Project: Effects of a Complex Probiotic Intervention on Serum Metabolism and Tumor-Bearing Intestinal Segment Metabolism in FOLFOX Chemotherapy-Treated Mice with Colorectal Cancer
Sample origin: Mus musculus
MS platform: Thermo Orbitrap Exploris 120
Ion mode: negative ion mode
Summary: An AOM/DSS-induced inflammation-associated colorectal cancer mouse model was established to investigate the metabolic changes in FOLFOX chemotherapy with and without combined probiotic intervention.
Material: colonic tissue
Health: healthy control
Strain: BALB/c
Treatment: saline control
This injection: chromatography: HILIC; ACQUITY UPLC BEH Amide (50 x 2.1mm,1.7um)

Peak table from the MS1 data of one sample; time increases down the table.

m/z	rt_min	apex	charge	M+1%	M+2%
115.575	1.80	3.9e5	-	-	-
625.344	1.80	2.7e5	-	-	-
109.070	1.80	2.6e5	-	-	-
308.000	1.80	2.4e5	-	-	-
102.957	1.80	2.3e5	-	-	-
513.291	1.80	2.2e5	-	-	-
243.134	1.80	2.1e5	-	-	-
881.514	1.81	1.6e6	1	68	-
923.586	1.81	1.5e6	1	67	-
247.111	1.81	8.3e5	-	-	-
225.016	1.81	7.4e5	-	-	-
99.955	1.81	6.5e5	-	-	-
536.333	1.81	5.7e5	-	-	-
275.022	1.81	2.6e5	-	-	-
350.057	1.81	2.6e5	-	-	-
502.289	1.81	2.0e5	-	-	-
233.023	1.81	1.6e5	-	-	-
524.333	1.82	9.8e5	1	37	-
210.029	1.82	4.7e5	-	-	-
921.568	1.82	4.2e5	-	-	-
190.017	1.82	3.5e5	-	-	-
100.066	1.82	3.2e5	-	-	-
642.323	1.82	2.9e5	-	-	-
523.276	1.82	2.4e5	-	-	-
95.280	1.82	2.2e5	-	-	-
141.019	1.82	1.6e5	-	-	-
602.329	1.83	2.0e6	1	42	-
627.323	1.83	1.7e6	-	-	-
109.071	1.83	6.3e5	-	-	-
149.996	1.83	3.9e5	-	-	-
242.006	1.83	3.7e5	-	-	-
629.339	1.83	3.0e5	-	-	-
92.726	1.83	2.6e5	-	-	-
521.297	1.83	2.1e5	-	-	-
832.507	1.83	2.1e5	-	-	-
250.950	1.84	1.6e6	-	-	-
518.284	1.84	1.4e6	1	32	-
97.064	1.84	1.4e6	-	-	-
647.305	1.84	1.1e6	1	29	-
536.206	1.84	7.8e5	-	-	-
